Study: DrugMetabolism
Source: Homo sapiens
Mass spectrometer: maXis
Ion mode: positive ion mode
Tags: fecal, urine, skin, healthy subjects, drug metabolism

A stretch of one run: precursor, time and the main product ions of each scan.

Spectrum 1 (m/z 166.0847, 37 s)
103.052;2  120.078;100  121.080;9  131.047;4  149.058;4  166.085;49

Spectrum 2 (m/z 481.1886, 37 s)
120.079;16  156.118;6  166.085;39  167.055;22  167.085;8  188.080;4  208.091;4  221.097;5
229.856;4  234.063;5  249.013;4  264.064;6  266.102;5  330.103;5  334.103;5  334.176;6
337.108;10  345.068;5  368.119;5  408.074;6  421.172;6  434.672;6  438.204;5  449.524;5
460.085;5  464.226;6  479.157;4  481.190;100

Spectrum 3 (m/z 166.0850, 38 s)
120.078;100  121.081;7  131.046;4  149.058;4  166.085;58

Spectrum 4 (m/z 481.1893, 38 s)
120.078;9  141.055;4  149.057;5  166.086;57  167.090;5  184.095;4  197.093;6  213.129;5
221.092;5  234.088;4  261.093;5  272.123;6  273.078;5  296.137;4  302.134;7  323.140;4
337.077;6  338.125;5  350.050;7  389.103;4  413.089;5  434.095;4  451.043;4  453.126;5
454.075;5  479.116;4  479.166;10  481.191;100

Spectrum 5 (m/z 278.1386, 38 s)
88.033;5  113.059;5  126.051;6  132.057;8  141.058;7  152.032;6  182.092;6  183.079;5
184.081;4  191.093;7  192.069;5  194.961;7  198.988;5  204.091;5  216.097;6  231.100;5
232.081;13  232.128;5  235.125;5  254.125;6  259.063;7  259.131;6  260.078;8  260.106;6
261.124;5  263.109;5  274.923;7  278.140;100

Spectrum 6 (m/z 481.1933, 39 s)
120.078;4  130.086;2  139.039;4  149.061;2  154.114;2  162.964;2  166.086;32  167.051;6
170.079;2  215.100;2  223.063;3  235.105;3  249.082;2  267.052;3  269.033;2  272.103;2
318.110;3  331.124;2  337.103;5  349.987;3  371.009;2  402.129;2  425.236;3  437.091;4
459.507;4  464.212;3  470.074;3  481.192;100

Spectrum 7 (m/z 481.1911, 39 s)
105.043;2  120.076;8  121.081;3  143.065;3  166.082;15  167.057;7  212.074;3  238.096;3
245.002;3  253.137;2  258.094;3  271.111;3  272.118;6  292.968;3  306.161;3  311.147;3
314.190;3  337.100;6  365.125;3  372.104;3  421.018;3  430.958;3  449.125;3  459.099;3
464.114;3  467.228;3  478.164;5  481.192;100

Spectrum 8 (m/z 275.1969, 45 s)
84.071;8  111.041;12  137.056;6  141.131;9  142.085;11  156.035;6  156.070;7  158.091;6
161.096;6  169.135;6  174.986;8  187.142;12  189.058;6  192.077;8  193.988;6  209.047;6
213.009;7  224.056;6  229.947;8  230.108;11  232.050;6  234.038;7  255.906;6  257.111;6
257.185;12  264.804;8  265.095;9  275.195;100

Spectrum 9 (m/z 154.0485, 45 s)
74.926;4  97.022;5  109.104;6  113.961;7  126.053;4  131.998;6  138.015;10  142.955;4
146.075;4  154.049;100

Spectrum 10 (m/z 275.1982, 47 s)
84.077;11  94.063;8  125.111;6  129.086;6  130.079;8  148.060;6  159.004;6  164.046;7
175.047;8  184.113;9  185.150;7  187.095;5  187.118;6  187.149;10  192.088;5  195.106;7
205.155;11  230.955;7  231.932;7  241.090;6  247.043;6  248.104;6  253.101;8  256.145;6
256.171;6  257.189;17  264.972;6  275.196;100

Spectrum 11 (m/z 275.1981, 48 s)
83.046;5  84.077;6  89.934;5  107.049;7  123.040;7  124.108;8  156.079;5  157.059;7
169.963;5  178.988;5  186.132;5  187.148;6  203.024;8  204.061;8  205.152;19  208.031;5
209.086;6  221.095;7  230.083;5  231.104;5  231.130;5  239.177;7  240.117;5  243.096;5
257.182;27  263.950;6  266.081;5  275.197;100

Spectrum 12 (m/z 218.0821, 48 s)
77.001;7  90.944;5  105.031;16  114.945;6  131.080;10  158.043;5  177.137;5  186.241;9
188.026;4  189.148;4  193.985;8  195.048;6  196.117;8  198.030;5  199.027;9  201.072;5
202.094;6  204.051;5  205.061;9  207.059;8  215.023;11  218.081;100

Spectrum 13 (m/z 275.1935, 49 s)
110.056;5  124.110;6  137.054;7  142.123;6  155.059;8  159.071;6  169.192;9  170.110;8
171.071;5  187.146;17  203.093;8  205.154;9  210.113;7  211.052;6  217.009;6  220.129;6
227.110;6  230.070;6  231.039;10  232.107;12  234.944;5  239.183;7  246.985;10  253.125;6
266.892;7  271.218;6  273.137;6  275.196;100

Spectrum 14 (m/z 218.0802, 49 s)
84.039;5  105.032;16  130.939;4  134.058;4  135.055;6  163.116;5  165.942;5  177.020;5
182.992;6  183.096;10  183.992;4  189.038;4  191.060;5  195.020;4  195.048;5  197.020;7
207.012;4  209.064;5  209.107;4  211.051;8  215.017;14  218.081;100

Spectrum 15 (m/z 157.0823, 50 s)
97.061;5  105.998;4  106.990;4  110.055;3  123.076;3  124.970;5  124.993;8  128.950;5
139.073;11  142.984;5  157.082;100

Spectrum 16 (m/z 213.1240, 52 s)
105.032;8  108.045;5  124.044;8  139.082;6  143.991;6  148.037;7  148.982;11  149.012;7
150.056;10  154.941;6  166.067;9  166.091;12  169.072;7  177.096;21  194.082;13  195.073;7
195.109;18  196.117;7  204.958;9  213.123;100

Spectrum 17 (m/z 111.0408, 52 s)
81.023;5  87.001;6  88.950;8  96.006;17  111.042;100

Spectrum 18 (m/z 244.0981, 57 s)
116.022;7  123.040;7  130.083;7  145.102;7  149.012;8  150.089;7  173.000;5  177.978;6
182.117;6  183.101;9  191.020;6  191.068;7  193.994;12  197.067;5  197.130;8  200.116;7
213.004;6  215.092;10  225.080;8  229.098;8  244.097;100

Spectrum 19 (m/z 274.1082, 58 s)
84.073;5  90.943;4  120.062;5  156.937;5  158.136;5  159.973;7  161.090;7  185.128;5
186.131;5  204.096;8  212.140;4  215.040;4  217.199;8  219.081;5  224.002;6  226.061;8
232.900;6  240.196;5  244.061;6  256.090;5  257.087;5  259.080;19  271.046;6  274.107;100

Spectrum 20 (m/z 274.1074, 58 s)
81.028;6  99.039;9  107.068;6  128.989;7  129.049;6  138.050;5  140.069;7  141.099;12
147.089;6  153.053;7  157.135;9  163.003;5  169.083;6  181.096;6  185.126;10  189.071;6
228.125;4  229.152;5  242.055;7  244.053;5  244.120;9  247.109;4  252.081;8  252.150;5
256.984;5  260.089;4  274.107;100

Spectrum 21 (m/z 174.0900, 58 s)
134.077;7  143.035;15  144.064;11  150.010;6  164.046;9  165.046;10  174.090;100

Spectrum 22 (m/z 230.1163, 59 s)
105.027;6  109.097;3  124.075;4  128.961;4  144.101;3  145.062;4  148.975;4  149.063;8
150.062;14  158.115;6  169.016;4  170.084;3  171.005;6  171.086;7  178.035;6  178.956;4
180.975;3  181.095;4  185.093;5  193.132;4  200.070;6  206.018;4  213.097;7  214.100;3
215.095;6  216.096;5  217.092;4  230.118;100

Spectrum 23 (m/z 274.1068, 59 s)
81.029;5  86.093;7  111.037;6  113.020;4  127.106;4  143.068;8  156.129;7  172.100;7
183.061;10  192.103;6  193.157;6  205.086;6  214.032;9  215.029;4  215.046;8  215.119;6
227.067;8  232.115;7  240.052;9  246.115;6  250.930;6  259.080;20  263.054;6  274.105;100

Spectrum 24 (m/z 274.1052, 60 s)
89.058;8  105.031;5  128.105;7  134.942;11  144.100;7  157.089;5  157.142;8  167.064;11
201.080;4  215.007;5  216.888;5  226.051;7  227.118;7  231.058;5  231.082;6  239.102;5
246.933;5  255.074;8  258.865;7  259.109;5  263.065;5  267.061;8  272.132;7  274.107;100

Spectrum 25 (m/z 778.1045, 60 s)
156.175;5  157.008;4  157.082;100  158.086;10  159.083;5  259.110;10  262.882;4  500.041;5
502.062;5  530.992;5  539.121;6  557.601;7  569.111;6  576.081;5  589.018;5  595.064;5
596.261;8  599.587;8  622.030;11  642.134;5  644.016;8  674.572;7  674.897;7  682.115;5
686.482;9  693.023;5  706.106;5  756.999;6

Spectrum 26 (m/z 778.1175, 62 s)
157.080;100  158.087;16  180.101;9  223.995;10  249.053;7  300.088;7  359.981;7  371.087;7
415.125;8  431.053;7  480.164;16  486.477;7  520.062;7  527.072;11  574.311;7  587.166;6
589.907;7  590.509;10  590.971;6  598.190;6  603.224;7  644.031;8  645.014;9  654.981;6
678.900;6  683.006;8  691.129;6  698.349;6

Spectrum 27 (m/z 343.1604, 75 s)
104.051;4  105.032;13  115.066;3  151.006;3  163.044;3  163.074;100  164.080;15  168.094;4
185.161;3  192.073;4  193.058;3  199.097;3  212.139;3  213.166;3  243.054;3  252.008;3
252.055;5  261.124;2  280.111;4  309.132;3  315.027;4  324.920;5  326.114;3  327.176;2
329.087;3  331.204;3  337.150;4  341.255;10

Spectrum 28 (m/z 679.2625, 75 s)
266.089;2  284.984;2  337.104;54  338.104;6  365.054;4  365.136;100  366.114;4  366.145;19
366.323;2  367.135;4  408.063;3  426.083;2  426.998;3  432.127;3  449.515;3  558.983;2
579.899;2  606.949;2  611.927;2  622.024;2  630.821;2

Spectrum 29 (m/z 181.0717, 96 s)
97.964;4  102.969;4  113.964;4  124.046;8  125.044;3  131.971;9  135.030;5  139.967;5
141.957;9  159.968;20  163.110;4  168.056;5  181.069;100

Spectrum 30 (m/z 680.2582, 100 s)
263.299;3  301.042;4  322.144;2  337.105;38  338.113;17  341.282;4  360.761;3  362.959;5
365.083;9  365.134;100  366.059;3  366.137;25  369.168;3  397.438;5  401.486;4  464.160;2
468.121;3  475.080;3  492.952;3  528.956;2  537.361;3  551.556;3  566.077;4  594.223;3
622.997;4  638.984;5  665.427;4
